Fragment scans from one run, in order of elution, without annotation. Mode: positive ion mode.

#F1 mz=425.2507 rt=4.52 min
Strong [above 10% of base peak]: m/z 200.054,367.257,226.212,368.269,129.092,147.100,133.085,422.256,101.060,321.236,175.121,407.344,335.224
Weak [below 10%]: m/z 372.947,306.201,87.119,223.150,234.027,270.244,226.187,389.200,363.270

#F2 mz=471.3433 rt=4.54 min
Strong [above 10% of base peak]: m/z 352.299,147.105,146.081,102.087,353.300,453.303,325.118,426.313,175.096,433.234,425.361,392.239,381.260,226.211,453.404,233.174,425.330,311.225

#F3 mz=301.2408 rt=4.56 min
Strong [above 10% of base peak]: m/z 226.216,284.222,227.219,266.246
Weak [below 10%]: m/z 102.054,284.263

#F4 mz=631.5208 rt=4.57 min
Strong [above 10% of base peak]: m/z 287.267,226.212,89.062,177.111,345.273,193.047,124.078,288.267,532.627,155.100,227.219,191.130,197.107
Weak [below 10%]: m/z 102.067,195.106,270.246,287.181,133.086,629.306,237.069,394.694,289.299

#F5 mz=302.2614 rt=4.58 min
Strong [above 10% of base peak]: m/z 266.248,226.216,267.247,284.259,302.264,227.217,264.233,246.219
Weak [below 10%]: m/z 240.230,265.237,236.232,284.210,226.269,145.099,176.142,183.176,102.050,170.191,109.101,171.123,187.034,200.195

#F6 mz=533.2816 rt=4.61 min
Strong [above 10% of base peak]: m/z 531.279,89.059,133.086,243.145,285.167,161.081,193.051,222.137,384.189,449.271,303.097,417.202,175.088,110.021,210.121,530.234,495.239,386.127,515.256,394.187,95.078,237.090

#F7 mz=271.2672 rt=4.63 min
Strong [above 10% of base peak]: m/z 240.232,241.236,254.247,269.257
Weak [below 10%]: m/z 248.131,137.095,217.178,252.221,207.176,97.992,182.131,255.249

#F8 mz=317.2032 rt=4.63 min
Strong [above 10% of base peak]: m/z 271.205,299.198,257.119,238.175,187.104,237.193,288.104,226.223,160.121,315.186,192.108,244.216,296.060,105.072,176.996,111.083,229.133,149.098,299.166,257.186,215.137,281.089

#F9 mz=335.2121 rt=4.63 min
Strong [above 10% of base peak]: m/z 333.208,317.210,271.217,287.203,318.223,288.194,145.100,163.068,291.212,195.095,321.106,259.203,320.194,333.164,333.278,201.132,251.124,91.054,161.132,304.238,241.192,243.213

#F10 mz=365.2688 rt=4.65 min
Strong [above 10% of base peak]: m/z 262.211,307.268,363.305,281.192,267.175,240.226,126.054,157.121,347.181,163.150,265.123,193.010,263.225,266.132,329.169,307.291,328.126,346.272,308.283,309.274,360.111,155.104

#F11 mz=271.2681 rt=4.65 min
Strong [above 10% of base peak]: m/z 240.231,254.248,269.257,241.231
Weak [below 10%]: m/z 80.948,195.137,200.119,269.336,240.203,255.190,155.067,255.253,241.271,153.130,183.175,235.171,247.082,228.929,231.140

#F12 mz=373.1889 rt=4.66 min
Strong [above 10% of base peak]: m/z 212.107,348.031,336.222,309.215,163.113,371.293,98.975,198.152,297.237,307.061,355.186,275.195,191.130,226.213,252.233,270.249,354.234,127.112,257.119,277.853,261.035,254.981

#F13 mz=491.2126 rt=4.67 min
Strong [above 10% of base peak]: m/z 263.128,279.076,489.352,289.137,405.158,189.133,294.106,265.159,166.087,488.353,177.097,356.140,395.294,188.122,290.101,280.229,187.054,206.048,451.175,367.301,191.095,426.745

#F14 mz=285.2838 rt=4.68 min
Strong [above 10% of base peak]: m/z 240.231,241.232
Weak [below 10%]: m/z 226.217,240.199,91.048,188.124,187.004,147.143

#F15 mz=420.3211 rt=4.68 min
Strong [above 10% of base peak]: m/z 270.240,367.183,186.102,347.196,363.127,271.244,253.143,249.044,99.041,303.158,296.196,177.157,231.219
Weak [below 10%]: m/z 394.978,190.119,147.081,383.195,404.220,418.315,395.662,335.197,359.208

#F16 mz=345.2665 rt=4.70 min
Strong [above 10% of base peak]: m/z 226.215,240.231,227.220,241.237
Weak [below 10%]: m/z 343.290,226.175

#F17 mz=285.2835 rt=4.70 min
Strong [above 10% of base peak]: m/z 240.233,241.236,226.211
Weak [below 10%]: m/z 99.109,192.179,202.120,149.963,223.163,263.902,173.135

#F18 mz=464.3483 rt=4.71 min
Strong [above 10% of base peak]: m/z 270.242,271.242,238.150,102.859,217.105,268.222,448.333,456.323,405.776,304.986,262.132,147.103,356.185,352.219,418.358,419.194,295.188,424.155,461.301,387.682,250.174,407.239

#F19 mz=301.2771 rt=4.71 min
Strong [above 10% of base peak]: m/z 240.231,241.236

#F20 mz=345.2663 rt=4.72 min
Strong [above 10% of base peak]: m/z 226.215,240.230,227.219
Weak [below 10%]: m/z 241.234,343.289,343.203,329.176,327.192,327.288,242.236

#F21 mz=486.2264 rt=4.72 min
Strong [above 10% of base peak]: m/z 217.108,155.068,173.077,433.218,218.111,261.129,434.203,477.236,323.169,452.928,111.041,285.919,389.171,262.137,111.069,177.006
Weak [below 10%]: m/z 324.168,149.094,454.939,141.086,149.025,424.200

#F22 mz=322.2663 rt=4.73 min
Strong [above 10% of base peak]: m/z 91.056,171.138,178.057,209.160,303.190,262.079,320.298,259.202,275.195,232.170,84.078,167.097,102.092,159.117,138.128,275.090,243.136,253.010,233.079,302.215,175.143,275.130

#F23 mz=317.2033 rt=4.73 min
Strong [above 10% of base peak]: m/z 317.207,271.194,272.212,298.221,109.107,273.225,175.105,91.052,240.239,315.192,188.162,245.143,201.133,213.169,300.223,204.049,238.957,173.128,212.205,288.198,120.954,188.123

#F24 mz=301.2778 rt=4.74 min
Strong [above 10% of base peak]: m/z 240.233,241.236
Weak [below 10%]: m/z 255.209,133.103

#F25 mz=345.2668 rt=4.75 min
Strong [above 10% of base peak]: m/z 226.216,240.233,227.223
Weak [below 10%]: m/z 343.298,140.074,215.124,226.171,195.138,343.211,167.970,127.032,136.025,227.194

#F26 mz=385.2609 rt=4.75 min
Strong [above 10% of base peak]: m/z 226.215,227.198,208.051,244.936,131.076,288.012,383.285,329.147,292.220,191.120,261.122
Weak [below 10%]: m/z 320.297,314.137,284.257,248.085,345.201,261.062,343.125,309.103,383.248,368.199,332.033

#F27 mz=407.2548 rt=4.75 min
Strong [above 10% of base peak]: m/z 310.346,215.128,183.062,209.051,95.085,106.060,373.242,346.040,329.224,237.079,360.279,105.051,347.261,357.099,146.979,104.046,227.179,300.274,347.223,392.175,363.256,352.264

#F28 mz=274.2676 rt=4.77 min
Strong [above 10% of base peak]: m/z 212.233,107.070,213.242,257.249,168.143,229.048,258.155,115.075,82.064,255.216

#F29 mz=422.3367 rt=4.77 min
Strong [above 10% of base peak]: m/z 270.241,176.125,420.374,286.270,420.327,189.160,420.409,198.220,405.344,127.074,160.905,239.192,245.949,263.031,271.248,365.237,300.288,383.220,296.120,406.218,234.171,360.165

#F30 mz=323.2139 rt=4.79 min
Strong [above 10% of base peak]: m/z 259.204,173.132,305.212,260.210,241.194,277.216,287.200
Weak [below 10%]: m/z 306.214,185.135,237.150,288.203,261.218,121.103,243.209,278.218,199.147,242.195,181.123,257.157,183.111

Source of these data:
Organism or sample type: Homo sapiens
MS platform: maXis
Preparation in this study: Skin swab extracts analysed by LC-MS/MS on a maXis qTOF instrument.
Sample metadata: material: skin swab extract
Project: skin swabs
Keywords: skin swabs, lesions
Repository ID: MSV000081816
